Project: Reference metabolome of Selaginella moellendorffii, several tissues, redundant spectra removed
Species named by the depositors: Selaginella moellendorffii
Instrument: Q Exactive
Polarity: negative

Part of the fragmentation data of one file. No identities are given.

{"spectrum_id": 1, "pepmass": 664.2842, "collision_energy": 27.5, "MZ": [71.0137, 96.9600, 97.0292, 125.0607, 135.0451, 147.0926, 208.1092, 249.1245, 252.0984, 411.1304, 411.1771, 577.5965], "I": [2, 4, 2, 5, 4, 1, 6, 100, 8, 1, 32, 1]}

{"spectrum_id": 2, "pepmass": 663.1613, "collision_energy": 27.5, "MZ": [78.9590, 79.9573, 96.9600, 96.9692, 565.1930], "I": [11, 1, 100, 23, 2]}

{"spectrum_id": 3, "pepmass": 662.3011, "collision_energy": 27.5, "MZ": [63.9623, 88.0225, 96.9598, 116.0715, 132.0487, 157.0868, 180.0161, 180.0331, 240.1354, 373.1000, 421.1588, 422.1542], "I": [89, 16, 4, 2, 100, 6, 84, 17, 16, 1, 7, 1]}

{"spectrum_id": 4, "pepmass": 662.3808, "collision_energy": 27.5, "MZ": [79.9573, 96.9600, 662.3785], "I": [1, 100, 3]}

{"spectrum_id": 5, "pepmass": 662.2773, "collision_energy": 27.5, "MZ": [99.9256, 116.9285, 129.1179, 457.2127], "I": [2, 100, 1, 2]}

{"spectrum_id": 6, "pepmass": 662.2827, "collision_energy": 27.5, "MZ": [96.9599, 350.0682], "I": [100, 7]}

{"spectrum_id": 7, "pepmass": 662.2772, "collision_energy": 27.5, "MZ": [99.9258, 116.9284, 116.9724], "I": [4, 100, 1]}

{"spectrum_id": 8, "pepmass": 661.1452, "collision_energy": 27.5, "MZ": [78.9589, 96.9600], "I": [3, 100]}

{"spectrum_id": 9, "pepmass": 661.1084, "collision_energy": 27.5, "MZ": [51.0662, 59.0137, 72.0108, 89.0245, 96.9600, 101.0244, 130.1253, 139.9140, 171.9248, 284.0342, 457.0577, 471.3574], "I": [1, 2, 1, 2, 100, 2, 1, 1, 1, 1, 1, 1]}

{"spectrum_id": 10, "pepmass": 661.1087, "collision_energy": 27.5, "MZ": [79.9574, 96.9599, 353.0671, 383.0780, 563.1495], "I": [1, 100, 2, 2, 4]}

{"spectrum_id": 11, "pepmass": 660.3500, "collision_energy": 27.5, "MZ": [50.8989, 59.0138, 113.8614, 116.9285, 141.0169, 279.2329, 383.0725], "I": [1, 100, 2, 10, 77, 9, 2]}

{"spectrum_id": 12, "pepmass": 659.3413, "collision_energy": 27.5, "MZ": [61.9883, 91.9553, 189.7859, 296.1374], "I": [100, 1, 1, 1]}

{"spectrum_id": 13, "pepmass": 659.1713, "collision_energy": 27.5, "MZ": [80.9649, 94.9806, 120.9962, 164.9861, 225.0073, 317.0546], "I": [6, 2, 2, 2, 11, 100]}

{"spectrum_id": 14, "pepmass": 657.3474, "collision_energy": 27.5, "MZ": [59.0138, 69.8834, 84.0104, 141.0169, 209.1602, 223.2837, 393.7206], "I": [100, 2, 3, 66, 2, 3, 3]}

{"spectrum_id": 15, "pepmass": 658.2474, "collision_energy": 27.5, "MZ": [61.9883, 96.9602, 658.2468], "I": [100, 2, 3]}

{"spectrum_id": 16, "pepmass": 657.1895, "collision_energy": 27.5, "MZ": [108.0215, 109.0293, 121.0292, 151.0406, 152.0114, 153.0192, 161.0242, 163.0401, 165.0192, 179.0342, 315.0721, 341.0870], "I": [23, 16, 1, 1, 55, 30, 7, 1, 1, 5, 100, 9]}

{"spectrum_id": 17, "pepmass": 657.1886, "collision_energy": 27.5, "MZ": [108.0214, 109.0294, 115.0040, 121.0299, 133.0137, 151.0394, 152.0114, 153.0192, 163.0397, 165.0190, 315.0723], "I": [17, 15, 1, 1, 4, 1, 49, 38, 2, 1, 100]}

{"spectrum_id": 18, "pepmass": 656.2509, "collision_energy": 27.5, "MZ": [56.9958, 59.0137, 68.9055, 78.9588, 89.9603, 121.0297, 145.1171, 194.1895, 234.0223, 656.2469], "I": [4, 4, 4, 23, 4, 4, 5, 5, 5, 100]}

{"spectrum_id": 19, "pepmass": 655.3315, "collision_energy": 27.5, "MZ": [59.0138, 71.0138, 75.0724, 116.9288, 141.0170, 176.0200, 176.7910, 256.2367, 277.2169, 387.2410, 398.1377, 399.1416, 426.4588, 487.2856], "I": [100, 3, 2, 3, 60, 2, 2, 3, 3, 2, 3, 3, 2, 2]}

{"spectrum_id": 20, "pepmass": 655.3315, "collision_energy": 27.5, "MZ": [59.0138, 115.9211, 116.9280, 141.0172, 213.1898, 412.8600], "I": [100, 4, 4, 57, 4, 3]}

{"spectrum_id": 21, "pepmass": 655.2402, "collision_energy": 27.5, "MZ": [59.0137, 165.0554, 175.0000, 267.0898, 404.1313, 502.0579, 655.2379], "I": [100, 10, 6, 7, 5, 6, 21]}

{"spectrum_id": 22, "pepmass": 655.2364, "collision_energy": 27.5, "MZ": [87.0086, 96.9600, 135.0450, 243.0507, 249.1244, 411.1773], "I": [10, 20, 4, 3, 100, 31]}

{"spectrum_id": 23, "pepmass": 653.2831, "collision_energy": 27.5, "MZ": [59.0137, 148.0399, 150.0556, 161.0480, 175.0510, 176.0586, 201.0921, 202.0872, 203.0459, 216.0661, 232.0845, 233.0927, 244.0983, 245.0932, 286.0958, 288.0886, 305.1141, 356.1234, 472.2065, 486.1889, 623.2740, 653.2830], "I": [5, 24, 11, 64, 62, 4, 9, 12, 28, 12, 17, 39, 100, 11, 5, 4, 4, 5, 5, 82, 31, 72]}

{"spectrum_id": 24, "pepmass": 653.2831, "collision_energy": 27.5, "MZ": [89.0242, 148.0406, 150.0563, 160.0402, 161.0482, 175.0509, 180.0663, 202.0871, 203.0461, 216.0666, 232.0847, 233.0933, 244.0983, 245.0923, 286.0959, 287.1046, 288.0876, 305.1136, 472.2088, 486.1886, 623.2725, 653.2835], "I": [4, 30, 14, 4, 88, 75, 4, 14, 24, 16, 32, 46, 100, 7, 6, 11, 4, 12, 6, 87, 39, 73]}

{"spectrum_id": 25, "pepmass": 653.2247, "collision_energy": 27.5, "MZ": [59.0138, 67.0690, 96.9821, 191.0350, 325.0726, 325.8764, 327.0867, 339.0894, 340.0960, 342.1092, 355.1183, 357.1356, 466.2630, 567.2946, 653.2239], "I": [93, 4, 5, 9, 10, 6, 8, 10, 34, 6, 75, 5, 5, 7, 100]}

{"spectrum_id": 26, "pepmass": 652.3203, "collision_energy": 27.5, "MZ": [135.0453, 249.1244, 411.1775], "I": [5, 100, 36]}

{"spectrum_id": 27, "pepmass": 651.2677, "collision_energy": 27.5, "MZ": [59.0137, 148.0404, 150.0556, 160.0402, 161.0481, 174.0562, 175.0515, 202.0874, 216.0666, 217.0615, 232.0854, 233.0927, 244.0979, 245.0700, 245.0932, 275.1027, 287.1049, 288.0884, 347.1249, 484.2131, 514.2206, 651.2675], "I": [5, 29, 12, 5, 59, 10, 32, 14, 13, 56, 13, 33, 87, 4, 12, 6, 6, 4, 100, 22, 33, 12]}

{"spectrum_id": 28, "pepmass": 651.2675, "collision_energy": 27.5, "MZ": [59.0138, 71.0137, 73.0293, 148.0401, 150.0560, 161.0479, 175.0510, 202.0880, 216.0661, 217.0612, 232.0850, 233.0931, 244.0983, 245.0930, 287.1043, 347.1247, 472.2075, 484.1603, 484.2091, 514.2200, 621.2552, 651.2622], "I": [27, 15, 8, 42, 16, 72, 54, 8, 20, 39, 16, 55, 100, 13, 8, 93, 8, 11, 22, 60, 15, 52]}

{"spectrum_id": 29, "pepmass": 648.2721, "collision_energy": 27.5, "MZ": [61.9883, 588.2850], "I": [100, 3]}

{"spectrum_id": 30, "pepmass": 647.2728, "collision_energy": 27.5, "MZ": [100.9889, 120.8436, 134.0612, 160.0403, 225.1028, 229.0979, 241.0968, 254.1052, 255.1138, 269.1276, 301.1189, 362.1873, 417.1412, 617.2614, 647.2711], "I": [11, 9, 45, 12, 13, 13, 17, 10, 13, 14, 42, 21, 11, 100, 73]}
